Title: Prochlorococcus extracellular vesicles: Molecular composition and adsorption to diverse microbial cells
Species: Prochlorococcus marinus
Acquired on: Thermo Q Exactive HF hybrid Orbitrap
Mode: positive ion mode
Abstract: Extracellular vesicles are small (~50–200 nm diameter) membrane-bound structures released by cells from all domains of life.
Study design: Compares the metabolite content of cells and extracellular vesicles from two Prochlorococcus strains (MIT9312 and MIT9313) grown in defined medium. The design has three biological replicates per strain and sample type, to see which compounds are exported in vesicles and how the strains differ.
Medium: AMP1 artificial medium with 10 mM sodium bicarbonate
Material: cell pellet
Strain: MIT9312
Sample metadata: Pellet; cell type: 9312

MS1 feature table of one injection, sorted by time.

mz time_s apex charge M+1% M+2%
249.159 515 5.6e4 - - -
214.943 515 5.5e4 - - -
391.284 516 6.4e4 - - -
217.894 517 1.2e5 - - -
153.040 517 1.2e5 - - -
292.023 517 9.6e4 - - -
163.030 517 7.9e4 - - -
328.000 517 7.1e4 - - -
153.054 518 1.5e5 - - -
311.068 518 1.1e5 - - -
135.030 518 6.6e4 - - -
85.040 519 2.5e5 - - -
203.043 519 1.0e5 - - -
225.025 519 5.7e4 - - -
80.948 520 1.3e5 - - -
304.175 521 7.0e4 - - -
182.077 522 1.2e5 - - -
292.888 522 9.2e4 - - -
296.882 523 8.4e4 - - -
205.041 523 6.2e4 - - -
294.885 524 1.4e5 - - -
176.071 524 1.0e5 - - -
202.959 524 6.3e4 - - -
415.211 524 6.0e4 - - -
217.105 524 5.9e4 - - -
438.379 525 5.6e4 - - -
252.119 526 7.4e4 - - -
235.093 527 2.2e5 - - -
103.051 527 2.0e5 - - -
257.074 527 1.8e5 - - -
217.082 527 6.0e4 - - -
199.119 528 5.8e4 - - -
115.095 528 5.8e4 - - -
290.931 528 5.6e4 - - -
86.097 530 5.4e4 - - -
96.056 530 5.0e5 - - -
183.143 531 1.0e5 - - -
181.097 531 8.1e4 - - -
93.022 531 7.5e4 - - -
180.088 531 7.1e4 - - -
112.062 531 6.0e4 - - -
214.191 532 5.3e4 - - -
281.977 533 3.5e5 - - -
283.974 533 2.4e5 - - -
285.071 533 1.2e5 - - -
285.971 533 1.0e5 - - -
166.015 533 8.9e4 - - -
183.037 533 7.4e4 - - -
277.152 533 6.4e4 - - -
152.118 533 6.4e4 - - -
149.046 534 4.5e5 - - -
277.021 534 2.7e5 - - -
199.070 534 2.7e5 - - -
211.181 534 1.3e5 - - -
337.146 534 1.3e5 - - -
143.120 534 1.1e5 - - -
399.129 534 1.0e5 - - -
224.055 534 9.9e4 - - -
224.019 534 9.8e4 - - -
232.068 534 8.5e4 - - -
411.065 534 8.2e4 - - -
483.006 534 7.7e4 - - -
166.184 534 7.6e4 - - -
181.060 534 7.6e4 - - -
303.959 534 7.5e4 - - -
204.028 535 4.5e5 - - -
194.085 535 3.7e5 - - -
97.040 535 2.5e5 - - -
139.062 535 2.4e5 - - -
113.091 535 1.9e5 - - -
94.040 535 1.5e5 - - -
270.148 535 1.3e5 - - -
172.080 535 1.2e5 - - -
189.052 535 1.2e5 - - -
282.601 535 1.1e5 - - -
94.547 535 1.0e5 - - -
154.061 535 7.7e4 - - -
178.072 535 7.7e4 - - -
166.151 535 6.3e4 - - -
125.035 536 5.3e5 - - -
137.046 536 3.2e5 - - -
120.056 536 3.1e5 - - -
224.128 536 2.9e5 - - -
167.056 536 2.7e5 - - -
612.412 536 2.6e5 1 41 -
213.107 536 2.1e5 - - -
142.061 536 1.8e5 - - -
435.106 536 9.8e4 - - -
260.589 536 9.6e4 - - -
399.142 536 8.3e4 - - -
144.081 536 6.3e4 - - -
259.590 537 5.6e5 2 37 -
148.062 537 5.5e5 - - -
207.099 537 5.0e5 - - -
127.050 537 2.0e5 - - -
518.172 537 1.1e5 - - -
393.078 537 1.0e5 - - -
394.134 537 8.4e4 - - -
162.078 537 7.6e4 - - -
229.081 538 6.2e5 1 13 -
